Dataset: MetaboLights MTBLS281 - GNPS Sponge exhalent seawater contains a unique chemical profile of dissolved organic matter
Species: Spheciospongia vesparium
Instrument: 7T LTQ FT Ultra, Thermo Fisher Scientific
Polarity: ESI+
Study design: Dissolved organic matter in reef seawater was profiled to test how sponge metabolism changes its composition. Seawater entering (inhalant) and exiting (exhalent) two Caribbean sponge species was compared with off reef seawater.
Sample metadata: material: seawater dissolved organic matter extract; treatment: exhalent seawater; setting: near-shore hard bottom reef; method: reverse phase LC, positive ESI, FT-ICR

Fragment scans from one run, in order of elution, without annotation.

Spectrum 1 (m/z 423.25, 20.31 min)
192.843[2], 216.153[4], 237.259[4], 253.137[2], 265.139[3], 267.057[5], 277.280[2], 283.150[2], 295.215[4], 296.138[4], 307.152[3], 317.383[2], 325.394[2], 333.240[2], 338.150[2], 365.293[3], 369.264[3], 377.084[12], 377.715[2], 378.404[7], 379.301[5], 380.858[6], 381.853[3], 387.148[17], 391.228[2], 400.861[3], 404.235[4], 405.151[100], 405.975[9]

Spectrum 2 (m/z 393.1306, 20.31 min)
180.079[6], 191.194[6], 203.180[4], 205.875[6], 215.231[6], 216.169[4], 217.755[5], 224.032[6], 249.192[9], 250.117[5], 263.236[5], 266.051[9], 278.174[10], 281.016[9], 282.716[5], 284.124[8], 302.956[5], 315.919[9], 317.222[6], 319.167[8], 330.301[7], 331.276[8], 332.371[7], 335.375[8], 338.071[13], 347.227[8], 347.804[12], 348.362[8], 349.116[25], 357.311[6], 358.219[10], 362.122[11], 366.003[11], 375.215[48], 376.088[100], 377.095[24]

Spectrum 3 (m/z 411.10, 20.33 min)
154.880[5], 173.020[15], 194.885[3], 209.046[4], 238.870[3], 249.081[3], 251.188[3], 265.236[4], 266.143[8], 268.192[3], 282.932[3], 303.328[4], 311.094[3], 323.951[3], 329.376[3], 331.221[4], 338.667[7], 340.416[4], 347.110[16], 348.235[4], 349.213[4], 351.180[6], 357.162[6], 364.123[3], 365.214[24], 366.132[6], 367.098[7], 371.220[5], 374.250[4], 375.073[32], 379.163[8], 382.816[2], 383.464[2], 392.376[31], 393.131[100], 394.286[4]

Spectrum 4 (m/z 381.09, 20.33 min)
234.175[4], 234.815[2], 236.129[5], 238.998[10], 251.063[3], 253.037[10], 255.027[3], 265.278[3], 273.179[4], 279.175[6], 280.309[2], 286.980[3], 301.315[5], 302.011[3], 303.269[8], 307.086[7], 317.104[5], 317.742[3], 320.984[10], 323.234[3], 325.315[2], 327.213[3], 334.310[7], 335.103[16], 335.949[3], 337.060[6], 339.196[4], 344.799[18], 345.382[5], 346.206[3], 348.976[6], 350.078[2], 351.109[3], 353.157[7], 362.226[17], 363.097[100]

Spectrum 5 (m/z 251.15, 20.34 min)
109.068[4], 120.984[2], 125.053[6], 133.028[3], 145.029[5], 148.939[5], 151.059[3], 153.118[2], 158.946[5], 162.993[9], 165.041[4], 175.099[9], 176.976[10], 178.981[8], 181.113[5], 186.943[4], 189.070[7], 191.079[43], 193.066[4], 194.981[10], 199.096[5], 200.181[13], 201.042[19], 205.057[38], 207.153[5], 209.067[9], 210.189[4], 215.139[10], 219.128[2], 223.116[15], 232.137[5], 233.005[100], 234.185[4], 236.017[3]

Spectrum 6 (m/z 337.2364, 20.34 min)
173.194[2], 179.095[2], 199.165[3], 221.181[4], 223.062[3], 257.087[3], 259.315[3], 264.907[3], 273.258[3], 275.265[3], 277.120[6], 279.082[3], 283.137[10], 291.092[11], 292.244[4], 293.314[2], 301.116[16], 309.074[4], 310.318[3], 319.166[100], 320.133[8]

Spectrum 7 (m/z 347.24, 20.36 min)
129.022[3], 174.120[3], 195.051[2], 214.185[4], 269.333[2], 283.183[3], 287.198[4], 301.106[13], 302.027[3], 303.194[2], 305.378[2], 311.101[11], 329.170[100], 330.183[6]

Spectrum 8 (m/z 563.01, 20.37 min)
205.262[4], 211.114[3], 243.214[2], 291.032[4], 375.377[2], 391.758[3], 416.413[3], 417.148[4], 417.813[3], 435.198[6], 451.431[2], 459.006[3], 466.261[2], 481.070[2], 499.177[4], 500.122[5], 502.746[4], 516.843[3], 517.381[2], 518.203[6], 524.131[2], 526.344[6], 527.416[4], 544.113[24], 544.889[100], 545.688[6], 546.300[2]

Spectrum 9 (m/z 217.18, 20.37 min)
71.035[5], 73.043[3], 94.956[5], 105.035[2], 111.051[7], 118.870[8], 121.123[8], 124.950[8], 129.133[5], 130.054[3], 133.028[13], 140.118[3], 140.994[5], 144.972[10], 147.027[8], 155.069[16], 157.102[26], 159.115[12], 161.113[34], 161.907[3], 171.076[46], 173.190[11], 174.064[17], 175.063[59], 176.098[10], 177.203[8], 180.972[11], 185.112[11], 188.151[8], 189.120[53], 190.221[3], 195.998[5], 199.180[100], 200.152[11], 202.102[20], 203.031[2]

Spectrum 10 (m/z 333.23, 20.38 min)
187.025[4], 205.139[3], 206.973[3], 209.170[3], 219.202[3], 223.212[5], 231.018[4], 233.036[4], 245.270[3], 251.288[4], 253.272[2], 255.188[4], 259.150[7], 261.296[3], 269.206[5], 271.044[3], 273.219[4], 287.118[20], 289.133[6], 291.109[2], 297.201[23], 301.201[4], 305.238[4], 315.094[100], 316.077[5]

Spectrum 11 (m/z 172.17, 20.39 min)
60.030[7], 85.015[5], 87.960[2], 89.046[10], 90.037[9], 115.961[43], 125.946[5], 128.114[3], 130.065[100], 130.845[4], 144.100[4], 154.121[12], 155.022[8]

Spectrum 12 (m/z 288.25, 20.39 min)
88.069[20], 105.999[100], 216.010[2], 227.214[67], 229.064[2], 232.134[4], 242.160[8], 246.290[5], 252.120[4], 260.215[5], 270.127[51], 271.051[7]

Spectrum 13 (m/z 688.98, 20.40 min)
295.199[7], 323.280[8], 335.925[10], 405.288[10], 451.369[14], 461.106[35], 470.859[7], 486.363[12], 491.484[11], 496.800[17], 525.155[14], 544.094[11], 547.010[13], 549.333[12], 552.317[23], 561.149[37], 568.818[13], 598.335[45], 603.196[7], 608.198[53], 617.458[9], 621.284[18], 626.528[8], 627.500[10], 631.145[16], 642.306[17], 643.196[30], 645.378[25], 650.160[21], 652.674[42], 653.248[38], 660.248[19], 669.596[12], 670.517[69], 671.181[100], 672.128[17]

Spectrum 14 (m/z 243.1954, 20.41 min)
159.040[2], 168.978[2], 187.172[2], 189.196[10], 198.113[2], 207.046[68], 215.182[2], 225.113[100], 226.108[2]

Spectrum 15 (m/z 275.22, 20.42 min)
159.135[2], 187.138[4], 201.149[3], 213.048[3], 215.218[4], 219.099[5], 224.997[69], 229.255[11], 231.097[4], 233.062[3], 239.065[12], 242.904[5], 247.025[5], 257.022[100], 258.074[3]

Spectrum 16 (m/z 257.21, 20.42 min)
145.169[5], 153.107[2], 157.040[3], 163.088[2], 169.118[2], 171.125[2], 172.962[2], 182.935[4], 197.158[7], 198.125[2], 199.169[4], 201.143[3], 203.055[4], 210.211[2], 210.997[13], 212.189[6], 213.178[3], 214.050[4], 215.065[16], 216.017[3], 222.180[3], 225.080[25], 229.234[13], 230.092[5], 239.199[100], 240.127[11], 241.138[3]

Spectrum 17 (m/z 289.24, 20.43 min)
88.038[5], 106.059[21], 106.950[6], 225.167[5], 227.126[8], 228.227[11], 229.163[4], 233.050[4], 243.238[7], 247.102[2], 253.078[7], 261.240[3], 271.024[100], 272.066[4]

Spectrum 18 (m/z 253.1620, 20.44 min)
95.114[7], 100.856[12], 107.037[7], 109.056[7], 119.045[5], 121.060[8], 123.122[11], 124.985[5], 133.083[10], 136.986[13], 140.928[6], 147.038[27], 148.973[17], 151.096[6], 155.159[8], 160.956[10], 163.073[12], 165.101[7], 177.153[17], 179.103[7], 181.126[17], 183.170[7], 189.149[6], 191.184[29], 193.074[12], 195.099[15], 197.082[9], 201.137[14], 203.131[58], 207.141[14], 211.209[7], 217.228[10], 219.160[8], 225.019[10], 235.085[100], 236.086[10]

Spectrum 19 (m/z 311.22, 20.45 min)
153.132[3], 211.138[2], 221.093[2], 227.041[4], 236.904[2], 239.056[4], 247.034[2], 251.005[8], 255.136[5], 257.315[2], 265.191[12], 266.052[4], 267.135[9], 269.089[4], 275.116[8], 283.294[6], 293.152[100], 293.966[6]

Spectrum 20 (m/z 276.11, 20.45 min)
105.144[2], 152.163[3], 173.154[3], 196.246[2], 203.148[2], 215.220[10], 216.092[5], 217.173[4], 219.215[4], 226.098[33], 230.170[10], 231.185[4], 232.225[7], 234.054[15], 235.008[3], 239.258[4], 240.055[5], 244.098[7], 247.873[7], 257.131[13], 258.050[100], 259.004[16], 261.064[7], 273.933[2]

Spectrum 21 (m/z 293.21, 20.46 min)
151.039[2], 163.106[2], 165.018[3], 172.984[2], 175.189[2], 177.133[3], 179.048[2], 195.132[4], 198.980[2], 209.094[3], 214.192[2], 215.194[2], 219.197[9], 220.260[7], 233.025[6], 235.247[3], 237.122[5], 247.085[15], 248.984[4], 257.087[15], 261.122[2], 265.244[3], 275.096[100], 276.002[7]

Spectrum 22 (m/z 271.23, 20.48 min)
147.074[5], 187.001[2], 189.161[7], 193.122[3], 201.125[3], 202.935[8], 207.114[19], 211.154[6], 214.964[45], 217.170[12], 225.088[100], 227.054[3], 229.064[32], 235.030[14], 239.168[5], 243.097[19], 253.147[73], 254.142[5], 256.072[4]

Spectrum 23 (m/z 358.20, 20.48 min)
169.102[2], 215.106[5], 232.034[12], 312.133[100], 313.183[7], 322.082[4], 326.655[2], 339.192[9], 340.114[47], 341.120[3]

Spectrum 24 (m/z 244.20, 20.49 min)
124.145[3], 129.990[2], 161.034[2], 169.978[4], 187.949[3], 190.025[11], 198.091[10], 199.176[7], 200.054[4], 202.051[6], 202.854[4], 208.112[57], 214.982[2], 216.094[8], 226.063[100], 227.014[8], 229.097[4]

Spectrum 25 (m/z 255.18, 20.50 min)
94.935[11], 97.081[3], 107.021[4], 109.001[13], 116.962[3], 121.102[4], 125.111[4], 135.054[7], 137.057[8], 141.018[2], 147.085[4], 149.073[11], 151.031[38], 162.991[3], 164.949[11], 167.079[4], 169.096[3], 181.063[6], 183.088[3], 185.089[5], 191.066[4], 193.177[2], 195.109[3], 196.160[2], 197.188[2], 199.035[11], 201.180[4], 203.180[4], 205.140[42], 209.019[5], 213.021[6], 219.174[11], 227.094[5], 237.081[100], 237.874[3]

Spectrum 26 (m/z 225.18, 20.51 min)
96.998[2], 99.999[2], 109.055[3], 115.075[4], 123.072[4], 125.091[2], 133.125[5], 135.141[3], 136.992[2], 146.963[3], 149.096[5], 151.200[5], 165.170[6], 166.127[8], 169.191[4], 179.121[13], 181.082[22], 182.139[2], 183.104[12], 189.098[33], 195.188[2], 196.942[10], 207.093[100], 208.040[4], 210.189[4]

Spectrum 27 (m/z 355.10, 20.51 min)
173.049[20], 174.084[10], 191.074[16], 192.071[7], 209.042[22], 210.132[11], 309.083[4], 319.054[5], 336.204[4], 337.001[100], 338.091[33]

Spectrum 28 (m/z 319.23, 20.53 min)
123.097[2], 144.979[2], 185.159[2], 191.135[2], 201.078[2], 217.199[3], 241.185[2], 245.196[3], 250.134[2], 255.190[9], 257.058[3], 259.090[4], 261.206[3], 273.136[26], 283.174[11], 287.089[4], 291.153[8], 301.110[100], 302.090[5]

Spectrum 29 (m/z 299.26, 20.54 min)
137.021[3], 157.108[4], 159.198[2], 183.186[3], 187.203[3], 191.243[2], 197.106[4], 199.183[4], 200.934[4], 211.189[4], 215.053[2], 217.233[14], 222.931[2], 225.146[4], 235.082[30], 239.200[7], 240.138[3], 242.949[4], 253.142[65], 254.026[2], 257.120[2], 263.226[12], 267.108[4], 271.122[7], 278.134[2], 281.072[100], 282.070[7], 284.099[2]

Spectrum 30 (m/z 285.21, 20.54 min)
161.120[3], 174.988[4], 183.139[3], 189.160[4], 210.919[2], 212.994[2], 215.071[8], 223.096[5], 225.089[10], 226.193[3], 227.034[5], 229.207[4], 230.892[2], 235.045[7], 239.103[6], 241.126[3], 243.021[7], 249.144[14], 253.087[4], 257.050[9], 267.105[100], 267.974[2]

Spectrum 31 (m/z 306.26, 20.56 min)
133.013[2], 177.082[2], 179.002[5], 181.155[3], 193.969[2], 204.188[3], 207.133[5], 212.026[2], 218.799[3], 223.177[3], 229.086[5], 231.018[3], 233.091[5], 234.150[3], 237.069[6], 242.126[2], 244.078[4], 246.093[7], 247.184[4], 250.145[6], 252.980[3], 260.246[10], 261.087[11], 262.059[9], 262.980[3], 264.138[11], 264.997[5], 270.184[9], 275.203[6], 278.148[17], 279.084[8], 288.128[100], 289.053[69], 290.270[4], 291.221[2], 292.133[2]

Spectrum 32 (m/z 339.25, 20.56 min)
157.002[3], 159.960[3], 164.067[3], 171.173[2], 195.204[2], 196.977[6], 199.230[2], 201.077[3], 203.230[3], 204.922[6], 211.025[4], 219.179[3], 224.939[3], 237.197[4], 239.216[6], 251.054[5], 253.050[3], 255.175[5], 261.070[6], 275.107[2], 279.074[12], 281.094[3], 283.113[9], 285.239[8], 289.154[3], 292.015[2], 293.097[15], 296.999[4], 298.071[3], 303.132[15], 307.226[6], 311.205[9], 315.022[3], 321.201[100], 322.091[14], 323.982[3]

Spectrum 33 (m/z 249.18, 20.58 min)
121.067[4], 136.982[4], 144.823[3], 147.167[4], 161.103[4], 163.137[2], 165.062[4], 175.051[6], 176.974[4], 189.198[15], 193.070[8], 200.179[3], 203.100[12], 205.097[4], 207.134[8], 208.039[3], 212.898[13], 217.041[7], 221.180[13], 231.055[100], 231.952[7], 234.158[3]

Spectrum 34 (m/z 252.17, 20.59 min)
138.978[6], 152.157[2], 163.113[2], 164.189[6], 180.998[10], 182.037[100], 183.046[73], 191.163[3], 191.973[6], 195.049[29], 196.063[67], 206.193[6], 210.199[4], 224.055[3], 234.076[26], 235.129[6]

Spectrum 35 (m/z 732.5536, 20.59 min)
296.865[3], 322.855[4], 365.232[8], 412.166[11], 420.194[4], 442.280[3], 446.250[2], 504.364[5], 507.198[10], 582.991[6], 587.036[7], 589.577[5], 605.245[6], 618.625[5], 631.959[4], 644.162[6], 653.281[8], 661.921[6], 679.701[2], 687.496[5], 688.034[8], 694.948[4], 715.193[100], 716.331[13]

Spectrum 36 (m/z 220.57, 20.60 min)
107.066[3], 108.993[3], 115.934[3], 120.975[3], 123.026[13], 124.953[2], 134.991[6], 135.983[6], 137.041[6], 137.894[4], 147.000[2], 151.065[4], 153.959[2], 159.050[5], 160.082[5], 161.051[52], 162.161[13], 163.102[19], 164.074[18], 165.058[6], 166.152[3], 167.193[2], 174.211[6], 176.054[8], 177.087[18], 178.008[22], 179.048[59], 184.237[4], 189.071[3], 190.779[3], 192.137[22], 193.109[31], 202.144[100], 203.065[41], 204.104[18], 206.113[5]

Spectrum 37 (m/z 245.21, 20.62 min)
121.088[5], 143.029[2], 146.959[3], 150.958[3], 156.150[2], 162.944[4], 170.063[3], 170.893[8], 173.106[3], 175.094[5], 185.066[13], 187.194[5], 189.085[11], 191.153[5], 199.121[20], 199.930[3], 201.117[8], 203.101[20], 209.105[14], 213.138[3], 216.924[12], 227.130[100], 228.120[18], 231.240[3]

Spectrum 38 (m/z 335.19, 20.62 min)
148.939[8], 207.216[3], 222.970[100], 271.119[3], 273.107[2], 275.147[3], 289.227[7], 293.296[3], 299.121[12], 303.168[2], 317.100[52]

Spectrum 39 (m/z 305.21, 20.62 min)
137.026[2], 138.952[2], 177.047[2], 179.151[3], 185.172[2], 191.178[2], 195.197[2], 199.172[4], 205.165[3], 206.225[2], 207.184[3], 217.055[2], 219.186[3], 227.199[2], 231.212[5], 232.946[3], 241.213[9], 243.062[5], 245.073[8], 249.025[4], 251.180[5], 259.038[12], 261.097[4], 263.049[4], 269.054[15], 273.167[5], 274.219[4], 277.055[5], 286.265[7], 287.133[100], 288.083[10]

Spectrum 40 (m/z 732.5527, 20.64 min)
353.111[12], 374.230[41], 406.333[4], 411.179[29], 483.247[14], 516.200[28], 520.583[4], 522.580[15], 561.787[16], 565.041[17], 566.116[18], 599.291[10], 604.093[21], 608.550[40], 610.476[30], 654.234[22], 660.444[14], 661.201[13], 674.056[26], 678.287[19], 687.083[3], 688.178[67], 691.985[69], 695.667[5], 696.439[100], 697.250[4], 700.039[9], 701.464[14], 704.081[18], 709.599[49], 713.975[91], 715.088[27]
